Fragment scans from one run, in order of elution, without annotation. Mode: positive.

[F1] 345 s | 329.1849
93.055 91 / 121.098 103 / 137.052 118 / 144.045 86 / 148.036 118 / 148.072 96 / 163.074 91 / 166.083 99 / 169.101 102 / 171.116 86 / 181.065 90 / 181.105 90 / 186.052 141 / 197.064 144 / 204.100 111 / 206.091 92 / 208.068 93 / 223.141 85 / 289.091 89 / 310.145 86 / 325.076 97 / 329.186 1000

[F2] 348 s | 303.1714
107.049 89 / 120.080 206 / 121.087 150 / 122.098 86 / 126.092 159 / 136.076 430 / 138.089 140 / 147.115 147 / 162.089 184 / 164.071 443 / 165.074 95 / 166.084 100 / 172.079 88 / 180.102 1000 / 181.106 95 / 182.119 110 / 202.158 94 / 226.113 122 / 233.065 91 / 244.095 122 / 272.084 93 / 288.144 97

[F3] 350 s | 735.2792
180.101 205 / 460.139 205 / 490.150 993 / 491.156 319 / 492.150 111 / 514.156 274 / 544.177 110 / 556.162 159 / 557.169 103 / 574.177 726 / 575.176 192 / 585.219 281 / 592.184 1000 / 593.185 315 / 594.194 94 / 610.189 134 / 615.235 416 / 616.240 151 / 699.253 129 / 700.270 151 / 717.263 343 / 718.274 161

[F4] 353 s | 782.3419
155.071 94 / 180.102 167 / 204.068 150 / 283.106 197 / 301.119 925 / 302.120 250 / 337.120 160 / 339.136 303 / 340.142 87 / 369.145 224 / 371.158 113 / 460.154 662 / 461.155 170 / 462.201 216 / 463.202 92 / 492.182 283 / 493.171 140 / 625.234 122 / 750.314 1000 / 751.320 484 / 752.319 239 / 782.340 175

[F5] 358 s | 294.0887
110.068 219 / 120.043 183 / 149.017 1000 / 149.094 189 / 150.016 248 / 151.012 202 / 167.079 183 / 175.113 146 / 177.003 217 / 177.034 185 / 184.075 298 / 185.085 559 / 186.083 209 / 192.062 152 / 213.082 172 / 220.050 615 / 221.057 152 / 222.052 180 / 248.047 187 / 250.049 150 / 275.060 144 / 294.090 169

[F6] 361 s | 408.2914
142.067 30 / 165.011 51 / 170.059 62 / 176.032 25 / 178.041 23 / 206.037 140 / 207.041 38 / 208.060 103 / 213.080 27 / 220.051 86 / 222.049 26 / 238.063 105 / 248.045 29 / 260.047 54 / 263.081 25 / 294.091 60 / 306.058 26 / 334.081 62 / 375.061 44 / 377.128 56 / 378.134 28 / 408.291 1000

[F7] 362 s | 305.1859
120.083 364 / 122.096 228 / 123.096 110 / 134.096 146 / 136.076 323 / 137.067 107 / 138.093 158 / 139.093 113 / 145.021 99 / 153.019 332 / 164.071 608 / 165.073 98 / 169.101 107 / 177.053 272 / 179.093 90 / 180.101 1000 / 181.104 98 / 182.114 194 / 245.167 90 / 270.061 112 / 286.111 97 / 303.085 90

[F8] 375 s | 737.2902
155.070 394 / 180.100 766 / 295.059 753 / 325.072 530 / 343.137 179 / 349.068 387 / 350.074 196 / 379.088 320 / 391.084 248 / 392.075 196 / 409.091 492 / 410.090 320 / 427.102 1000 / 428.097 297 / 445.110 472 / 446.107 180 / 464.212 182 / 491.119 222 / 499.249 176 / 596.185 183 / 610.201 180 / 735.341 208

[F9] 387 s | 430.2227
134.060 20 / 136.040 22 / 137.060 102 / 148.041 32 / 154.053 24 / 161.129 24 / 162.084 20 / 218.117 932 / 219.120 133 / 236.127 1000 / 237.130 124 / 238.133 39 / 409.179 20

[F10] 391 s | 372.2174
91.056 146 / 107.083 144 / 117.069 285 / 119.086 1000 / 121.102 406 / 133.102 285 / 135.116 195 / 136.039 345 / 136.120 199 / 137.042 230 / 143.084 224 / 145.100 670 / 154.051 312 / 163.114 565 / 168.098 148 / 176.071 860 / 180.103 291 / 194.080 406 / 208.082 183 / 211.185 148 / 227.078 156 / 255.131 152

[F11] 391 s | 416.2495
107.082 108 / 130.067 215 / 132.007 150 / 133.099 169 / 135.028 154 / 135.119 99 / 143.085 108 / 146.067 101 / 147.115 136 / 149.094 107 / 159.117 98 / 180.093 127 / 193.058 120 / 229.166 124 / 230.123 318 / 243.116 97 / 244.097 1000 / 251.183 132 / 289.129 423 / 290.136 137 / 302.138 112 / 414.347 109

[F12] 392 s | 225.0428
121.080 92 / 128.032 120 / 135.002 111 / 137.002 92 / 141.961 97 / 151.120 110 / 155.069 116 / 157.074 92 / 162.973 100 / 181.967 149 / 191.004 581 / 192.001 116 / 193.002 104 / 195.988 91 / 196.972 115 / 207.033 410 / 208.030 198 / 209.010 934 / 210.015 333 / 210.089 107 / 211.013 97 / 225.043 1000

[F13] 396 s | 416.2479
112.028 59 / 122.108 62 / 135.080 61 / 135.112 62 / 166.086 77 / 172.116 62 / 184.118 68 / 196.111 79 / 197.127 80 / 198.097 63 / 216.106 158 / 224.111 295 / 225.113 68 / 230.121 135 / 231.128 91 / 242.122 1000 / 243.122 194 / 244.117 61 / 270.117 211 / 288.128 714 / 289.128 130 / 290.122 65

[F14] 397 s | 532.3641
107.083 390 / 137.039 244 / 149.099 262 / 161.131 432 / 166.042 288 / 166.090 285 / 168.100 378 / 180.100 733 / 187.144 262 / 193.087 715 / 211.147 267 / 214.110 295 / 239.094 1000 / 269.162 264 / 301.176 288 / 315.229 250 / 425.306 455 / 454.341 401 / 472.350 826 / 473.340 383 / 512.335 258 / 514.359 262

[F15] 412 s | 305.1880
103.052 61 / 105.070 48 / 109.089 49 / 117.067 41 / 119.086 41 / 121.098 101 / 127.055 43 / 129.075 65 / 136.113 76 / 138.094 41 / 148.037 55 / 149.096 1000 / 150.101 238 / 162.095 90 / 166.083 42 / 176.168 41 / 180.103 162 / 180.162 40 / 210.158 45 / 216.068 43 / 258.070 42 / 282.084 48

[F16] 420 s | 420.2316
126.102 80 / 130.066 702 / 131.087 95 / 145.097 82 / 166.085 268 / 168.102 82 / 173.135 95 / 180.102 104 / 218.078 85 / 264.157 84 / 286.028 197 / 295.145 1000 / 296.148 153 / 358.100 80 / 385.078 191 / 386.088 75 / 402.070 77 / 403.099 165 / 404.100 145 / 404.255 102 / 417.360 112 / 418.363 94

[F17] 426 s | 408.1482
145.101 167 / 170.075 142 / 186.071 185 / 201.082 155 / 206.088 185 / 211.137 283 / 226.080 183 / 235.088 168 / 244.174 150 / 256.126 1000 / 257.130 208 / 263.082 565 / 264.083 374 / 270.143 305 / 280.209 180 / 281.092 196 / 291.085 167 / 292.083 180 / 309.091 284 / 314.139 157 / 328.155 160 / 330.166 356

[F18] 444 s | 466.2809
111.083 155 / 135.117 156 / 138.068 152 / 161.137 181 / 175.118 209 / 180.105 187 / 191.078 194 / 261.158 162 / 269.097 168 / 284.128 244 / 297.157 148 / 299.189 199 / 302.141 648 / 303.148 293 / 320.147 1000 / 321.155 171 / 338.164 145 / 339.165 175 / 370.281 149 / 430.232 146 / 450.222 154 / 466.278 141

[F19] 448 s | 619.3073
148.072 127 / 168.104 101 / 202.085 402 / 203.086 62 / 313.155 204 / 315.169 1000 / 316.171 139 / 327.168 246 / 328.174 86 / 331.963 94 / 476.007 68 / 477.992 77 / 492.186 58 / 540.013 69 / 565.278 147 / 566.271 115 / 583.281 144 / 584.289 81 / 601.292 185 / 602.305 99 / 617.339 90 / 619.303 400

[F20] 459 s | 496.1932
133.100 255 / 137.057 243 / 145.061 243 / 149.096 303 / 157.102 294 / 159.082 229 / 159.115 269 / 165.089 585 / 165.120 324 / 166.103 273 / 179.073 229 / 205.122 301 / 258.140 778 / 259.140 282 / 270.139 261 / 272.158 326 / 300.155 613 / 308.158 236 / 314.170 400 / 440.328 241 / 460.182 359 / 496.199 1000

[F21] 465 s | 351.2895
107.089 82 / 133.064 124 / 133.107 82 / 134.099 133 / 141.081 88 / 145.105 127 / 151.082 87 / 155.105 80 / 177.165 75 / 179.068 256 / 185.126 77 / 228.134 176 / 247.047 77 / 247.087 84 / 251.046 78 / 280.082 83 / 317.179 87 / 332.324 84 / 333.104 77 / 336.090 113 / 349.274 110 / 351.289 1000

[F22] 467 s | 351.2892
91.055 108 / 93.077 130 / 116.846 117 / 119.086 179 / 125.893 110 / 129.098 127 / 159.081 120 / 165.096 120 / 185.056 195 / 187.112 111 / 196.116 113 / 221.124 115 / 228.194 136 / 257.108 118 / 264.185 134 / 275.200 111 / 280.215 115 / 285.209 144 / 291.171 136 / 317.174 275 / 342.272 155 / 351.288 1000

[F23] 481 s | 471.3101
119.085 117 / 133.099 110 / 134.058 99 / 135.113 107 / 139.053 146 / 145.101 112 / 161.130 96 / 165.090 346 / 173.134 106 / 178.053 115 / 185.124 124 / 187.150 114 / 195.137 107 / 196.058 119 / 197.134 118 / 201.174 186 / 217.120 230 / 223.172 141 / 243.210 94 / 433.220 199 / 451.224 100 / 471.311 1000

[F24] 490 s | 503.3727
105.073 318 / 121.063 203 / 149.134 259 / 161.135 224 / 163.147 229 / 173.132 199 / 175.147 226 / 177.164 182 / 187.150 188 / 189.128 194 / 191.141 417 / 203.178 919 / 204.183 293 / 206.127 222 / 215.139 216 / 249.186 184 / 257.158 184 / 375.302 218 / 378.109 199 / 439.315 295 / 501.368 438 / 503.376 1000

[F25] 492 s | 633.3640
95.089 156 / 113.058 163 / 130.088 154 / 131.082 166 / 145.100 167 / 147.115 166 / 153.045 445 / 166.057 161 / 217.130 166 / 434.202 541 / 435.197 302 / 452.209 429 / 462.194 305 / 480.207 194 / 481.201 163 / 492.329 168 / 540.387 164 / 576.378 220 / 577.373 374 / 594.384 190 / 631.370 178 / 633.367 1000

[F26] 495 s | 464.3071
95.088 169 / 107.085 99 / 135.114 111 / 136.038 151 / 149.096 99 / 151.076 304 / 165.092 192 / 166.101 139 / 175.154 112 / 178.052 136 / 191.110 175 / 276.122 133 / 278.197 131 / 286.194 127 / 320.144 107 / 328.231 671 / 329.246 140 / 334.278 111 / 346.241 1000 / 347.246 255 / 386.225 114 / 428.250 104

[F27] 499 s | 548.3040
173.134 31 / 180.108 60 / 331.076 32 / 332.077 27 / 339.279 38 / 492.089 44 / 492.319 29 / 493.079 28 / 493.314 28 / 510.099 109 / 510.151 48 / 511.097 33 / 512.275 32 / 528.107 110 / 529.113 38 / 530.109 25 / 530.294 81 / 531.292 45 / 532.317 45 / 545.333 24 / 546.121 48 / 548.304 1000

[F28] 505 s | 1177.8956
339.271 68 / 340.274 22 / 357.283 1000 / 358.286 307 / 359.289 35 / 375.292 186 / 376.297 59 / 393.302 23 / 767.591 20 / 785.600 97 / 786.601 57

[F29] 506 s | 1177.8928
155.071 97 / 173.085 26 / 175.151 22 / 191.090 24 / 195.139 33 / 243.214 28 / 321.262 23 / 339.271 109 / 340.273 43 / 357.282 1000 / 358.285 273 / 359.290 40 / 375.293 218 / 376.297 59 / 393.306 27 / 394.309 21 / 767.592 31 / 785.598 121 / 786.596 56

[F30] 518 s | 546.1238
125.055 107 / 153.041 94 / 167.107 128 / 175.112 126 / 202.138 96 / 205.199 99 / 223.165 194 / 236.012 98 / 256.105 126 / 332.076 105 / 349.078 104 / 471.247 123 / 492.083 267 / 493.319 104 / 510.097 1000 / 510.182 106 / 511.102 309 / 512.119 141 / 528.109 856 / 529.116 311 / 543.344 106 / 546.122 146

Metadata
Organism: Homo sapiens
Acquired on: maXis
Study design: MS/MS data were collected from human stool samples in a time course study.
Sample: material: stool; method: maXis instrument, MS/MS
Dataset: Human Stool Study from Human Stool
MassIVE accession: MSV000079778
